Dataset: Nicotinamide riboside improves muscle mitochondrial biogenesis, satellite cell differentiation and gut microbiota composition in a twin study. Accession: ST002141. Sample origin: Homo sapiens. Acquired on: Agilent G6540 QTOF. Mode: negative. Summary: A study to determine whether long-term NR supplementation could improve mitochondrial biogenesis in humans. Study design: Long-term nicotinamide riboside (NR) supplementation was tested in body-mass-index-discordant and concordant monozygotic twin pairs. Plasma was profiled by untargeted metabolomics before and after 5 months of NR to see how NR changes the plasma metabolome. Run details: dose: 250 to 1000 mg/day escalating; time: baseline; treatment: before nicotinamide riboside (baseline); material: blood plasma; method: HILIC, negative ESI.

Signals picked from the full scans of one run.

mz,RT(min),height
518.993,2.26,8.8e2
388.990,2.26,8.8e2
685.003,2.26,8.1e2
532.997,2.26,8.0e2
268.987,2.27,1.2e3
494.992,2.27,8.0e2
374.993,2.28,1.2e3
406.991,2.28,9.4e2
392.990,2.28,9.2e2
274.992,2.28,8.7e2
502.993,2.29,9.0e2
558.998,2.29,8.1e2
470.996,2.30,1.1e3
508.993,2.30,9.3e2
468.993,2.31,9.9e2
398.994,2.31,9.6e2
548.996,2.31,8.8e2
250.992,2.31,8.6e2
570.998,2.31,8.0e2
474.997,2.31,7.9e2
598.997,2.32,1.1e3
464.998,2.32,9.9e2
719.001,2.32,8.3e2
312.990,2.32,8.0e2
226.994,2.33,1.1e3
631.003,2.33,1.0e3
659.006,2.33,9.6e2
346.995,2.33,9.2e2
566.999,2.33,8.1e2
433.001,2.33,7.9e2
586.995,2.33,7.8e2
478.999,2.34,9.5e2
572.996,2.34,9.5e2
560.992,2.34,8.7e2
438.990,2.34,7.8e2
384.993,2.35,1.1e3
516.999,2.35,8.8e2
442.993,2.35,8.1e2
242.989,2.35,7.7e2
418.993,2.36,1.1e3
428.993,2.36,1.1e3
386.992,2.36,1.0e3
552.998,2.36,1.0e3
607.006,2.36,8.6e2
183.016,2.36,7.9e2
749.000,2.36,7.7e2
280.988,2.36,7.6e2
306.998,2.37,1.0e3
837.003,2.37,9.1e2
561.001,2.37,8.8e2
585.004,2.37,8.7e2
436.993,2.37,8.1e2
354.995,2.37,8.0e2
589.000,2.37,8.0e2
747.001,2.38,9.3e2
522.994,2.38,8.9e2
448.992,2.38,8.0e2
344.987,2.39,1.0e3
633.000,2.39,8.6e2
687.002,2.39,7.7e2
356.997,2.40,9.9e2
526.996,2.40,9.4e2
338.994,2.40,9.4e2
791.001,2.40,7.7e2
256.987,2.40,7.7e2
294.984,2.41,1.1e3
498.997,2.41,1.0e3
807.012,2.41,7.8e2
422.994,2.42,1.1e3
665.007,2.42,8.8e2
278.990,2.42,8.5e2
693.001,2.42,8.5e2
713.003,2.42,8.3e2
749.007,2.42,8.0e2
606.998,2.42,8.0e2
679.001,2.43,1.1e3
528.999,2.43,9.5e2
424.991,2.43,9.5e2
682.996,2.43,8.6e2
297.000,2.43,8.0e2
801.005,2.43,7.7e2
464.996,2.44,9.9e2
476.994,2.44,9.1e2
579.000,2.44,9.0e2
556.998,2.44,8.2e2
248.962,2.44,7.9e2
414.998,2.44,7.6e2
492.995,2.45,1.2e3
346.995,2.45,9.3e2
637.001,2.45,7.8e2
761.009,2.45,7.7e2
777.014,2.45,7.7e2
663.003,2.46,1.1e3
332.998,2.46,1.0e3
674.999,2.46,8.6e2
685.002,2.46,8.0e2
406.995,2.47,1.1e3
410.992,2.47,8.5e2
454.997,2.48,1.1e3
356.994,2.48,1.1e3
444.989,2.48,1.0e3
625.000,2.48,9.4e2
558.995,2.48,9.0e2
482.999,2.48,8.6e2
773.006,2.48,8.0e2
497.003,2.48,7.7e2
672.992,2.48,7.7e2
290.988,2.48,7.7e2
814.999,2.48,7.7e2
434.998,2.49,1.1e3
667.003,2.49,1.0e3
388.993,2.49,1.0e3
550.996,2.49,9.9e2
532.996,2.49,9.7e2
466.994,2.49,9.7e2
394.987,2.49,8.8e2
570.996,2.49,8.5e2
298.993,2.49,8.2e2
465.002,2.49,7.9e2
296.997,2.50,1.0e3
649.002,2.50,1.0e3
614.995,2.50,9.7e2
201.035,2.50,9.5e2
528.988,2.50,9.3e2
607.005,2.50,9.0e2
652.999,2.50,8.8e2
616.998,2.50,8.7e2
554.996,2.50,8.7e2
307.000,2.50,8.4e2
609.000,2.50,8.3e2
644.998,2.50,8.0e2
785.003,2.50,7.9e2
391.000,2.51,1.2e3
432.996,2.51,1.2e3
259.000,2.51,1.0e3
520.998,2.51,1.0e3
613.001,2.51,1.0e3
412.996,2.51,1.0e3
516.995,2.51,1.0e3
362.990,2.51,1.0e3
442.996,2.51,9.9e2
626.998,2.51,9.9e2
446.995,2.51,9.9e2
468.993,2.51,9.7e2
638.999,2.51,9.6e2
382.997,2.51,9.5e2
523.000,2.51,9.3e2
519.000,2.51,9.2e2
821.007,2.51,8.7e2
641.000,2.51,8.6e2
278.992,2.51,8.5e2
717.002,2.51,8.1e2
883.005,2.51,7.8e2
262.994,2.51,7.8e2
354.996,2.51,7.7e2
534.998,2.52,1.2e3
548.997,2.52,1.1e3
555.001,2.52,1.0e3
593.000,2.52,1.0e3
424.990,2.52,9.9e2
669.003,2.52,9.6e2
538.996,2.52,9.3e2
438.996,2.52,9.2e2
508.997,2.52,8.6e2
803.009,2.52,8.5e2
576.998,2.52,8.1e2
588.994,2.52,8.0e2
543.000,2.52,8.0e2
677.004,2.52,7.9e2
757.004,2.52,7.8e2
725.001,2.52,7.7e2
400.991,2.53,1.2e3
274.996,2.53,1.0e3
426.991,2.53,9.7e2
456.995,2.53,9.6e2
364.995,2.53,8.6e2
707.001,2.53,8.5e2
478.991,2.53,8.1e2
723.007,2.53,7.7e2
420.994,2.54,1.1e3
332.994,2.54,9.4e2
781.002,2.54,8.9e2
602.997,2.54,8.5e2
417.000,2.55,1.1e3
582.997,2.55,9.4e2
659.000,2.55,9.4e2
817.005,2.55,9.0e2
590.996,2.55,8.8e2
715.001,2.55,8.6e2
666.994,2.55,8.5e2
727.001,2.55,8.4e2
440.994,2.56,1.1e3
230.989,2.56,9.7e2
502.999,2.56,9.7e2
394.992,2.56,9.7e2
546.996,2.56,9.0e2
286.985,2.56,8.1e2
354.988,2.56,7.8e2
655.001,2.57,1.1e3
536.999,2.57,1.0e3
737.001,2.57,1.0e3
378.999,2.57,9.0e2
630.991,2.57,8.5e2
676.993,2.57,8.0e2
472.998,2.59,1.2e3
560.996,2.59,1.0e3
492.993,2.59,9.5e2
342.030,2.59,8.6e2
572.993,2.59,8.4e2
594.998,2.60,1.1e3
332.997,2.60,1.0e3
480.996,2.60,1.0e3
797.004,2.60,8.2e2
808.991,2.60,8.1e2
742.994,2.60,7.6e2
316.991,2.61,9.2e2
462.998,2.61,8.2e2
488.995,2.62,1.0e3
755.003,2.62,7.7e2
526.993,2.63,9.9e2
338.995,2.63,9.5e2
348.994,2.63,9.2e2
530.995,2.63,8.3e2
392.992,2.63,8.2e2
719.001,2.63,8.1e2
448.997,2.63,7.8e2
350.995,2.64,1.0e3
436.996,2.64,9.1e2
450.991,2.64,9.0e2
560.985,2.64,8.9e2
434.993,2.64,8.8e2
775.006,2.64,8.7e2
442.987,2.64,8.6e2
366.989,2.64,8.3e2
400.991,2.65,1.0e3
382.996,2.65,1.0e3
512.992,2.65,9.1e2
565.000,2.65,8.6e2
370.994,2.65,8.1e2
705.003,2.65,8.0e2
404.999,2.65,7.9e2
694.990,2.65,7.7e2
342.990,2.66,9.9e2
272.998,2.66,8.7e2
524.997,2.66,8.3e2
787.002,2.66,7.9e2
779.003,2.66,7.8e2
458.992,2.67,1.1e3
508.991,2.67,9.0e2
168.990,2.67,9.0e2
695.000,2.67,8.4e2
558.988,2.67,8.0e2
606.995,2.67,7.9e2
702.996,2.67,7.8e2
510.999,2.67,7.7e2
298.996,2.67,7.6e2
534.996,2.68,9.9e2
494.994,2.68,9.2e2
600.998,2.68,8.9e2
497.003,2.68,8.5e2
416.993,2.68,8.1e2
384.990,2.69,1.0e3
316.987,2.69,8.8e2
644.999,2.69,8.5e2
551.007,2.69,8.2e2
679.006,2.69,8.2e2
296.994,2.69,7.9e2
300.993,2.70,1.1e3
484.998,2.70,8.7e2
372.997,2.70,8.6e2
765.008,2.70,8.5e2
352.991,2.70,8.3e2
453.000,2.70,8.1e2
368.987,2.70,8.1e2
540.994,2.71,1.0e3
486.989,2.71,8.7e2
696.997,2.71,7.9e2
368.999,2.71,7.8e2
396.993,2.72,1.1e3
450.995,2.72,1.1e3
180.989,2.72,8.2e2
386.989,2.72,8.0e2
370.997,2.72,8.0e2
671.003,2.73,9.9e2
436.994,2.73,9.7e2
498.997,2.73,9.3e2
604.996,2.73,8.6e2
688.996,2.73,7.7e2
336.992,2.75,1.0e3
292.988,2.75,1.0e3
358.994,2.75,9.9e2
402.994,2.75,9.4e2
390.995,2.75,8.9e2
781.005,2.75,8.6e2
494.996,2.75,8.5e2
566.993,2.76,9.9e2
731.001,2.76,8.6e2
711.001,2.76,8.3e2
496.995,2.76,8.3e2
612.999,2.76,8.1e2
288.994,2.77,9.0e2
412.994,2.77,8.7e2
626.994,2.77,8.7e2
667.004,2.77,8.5e2
770.994,2.77,8.1e2
522.995,2.78,9.4e2
508.997,2.78,8.9e2
665.000,2.78,8.5e2
398.999,2.78,8.0e2
455.000,2.79,9.6e2
368.992,2.79,9.5e2
686.999,2.79,9.5e2
480.994,2.79,9.2e2
581.000,2.79,8.9e2
298.997,2.79,8.2e2
606.996,2.79,8.0e2
394.986,2.80,1.0e3
354.992,2.80,9.9e2
567.002,2.80,9.1e2
525.002,2.80,8.6e2
556.990,2.80,8.5e2
304.992,2.80,8.3e2
402.999,2.81,1.0e3
478.991,2.81,7.7e2
751.004,2.82,9.4e2
388.998,2.82,8.6e2
587.001,2.83,9.3e2
476.989,2.83,9.2e2
583.000,2.83,8.4e2
490.996,2.84,1.1e3
646.998,2.84,8.6e2
685.000,2.84,8.2e2
362.997,2.84,8.0e2
324.992,2.85,1.1e3
416.998,2.85,9.5e2
458.996,2.85,8.7e2
342.989,2.85,8.3e2
449.001,2.85,8.2e2
537.007,2.86,1.0e3
316.990,2.86,9.7e2
226.993,2.86,9.3e2
364.992,2.86,7.9e2
412.992,2.86,7.8e2
618.995,2.86,7.7e2
440.999,2.87,1.1e3
529.001,2.87,9.0e2
410.996,2.87,9.0e2
622.997,2.87,8.7e2
116.035,2.87,8.5e2
634.999,2.87,8.4e2
394.990,2.87,8.4e2
588.999,2.87,8.3e2
452.996,2.87,8.1e2
442.994,2.87,8.0e2
464.992,2.87,7.7e2
574.997,2.87,7.7e2
560.998,2.87,7.6e2
651.002,2.88,9.2e2
681.003,2.88,8.4e2
503.003,2.88,8.0e2
423.001,2.89,1.1e3
600.998,2.89,1.1e3
356.990,2.89,9.7e2
433.000,2.89,9.7e2
392.982,2.89,9.1e2
578.998,2.89,9.1e2
568.999,2.89,9.1e2
404.996,2.89,9.0e2
800.996,2.89,8.8e2
724.992,2.89,7.8e2
542.993,2.90,9.3e2
481.003,2.90,8.0e2
422.996,2.90,7.8e2
276.995,2.91,9.5e2
607.000,2.91,8.9e2
700.995,2.91,8.8e2
430.997,2.91,8.5e2
636.995,2.91,8.5e2
714.999,2.91,8.5e2
576.999,2.91,8.5e2
476.996,2.91,7.7e2
410.992,2.91,7.7e2
434.995,2.92,9.6e2
520.996,2.92,9.5e2
661.002,2.92,9.4e2
609.002,2.92,9.4e2
474.996,2.92,9.3e2
386.992,2.92,8.7e2
470.996,2.93,1.0e3
373.001,2.93,9.5e2
482.990,2.94,1.1e3
619.002,2.94,1.0e3
564.992,2.94,9.6e2
676.997,2.94,9.5e2
733.003,2.94,9.1e2
558.992,2.94,8.9e2
332.998,2.94,8.9e2
567.003,2.94,8.3e2
448.996,2.94,8.2e2
764.996,2.94,8.2e2
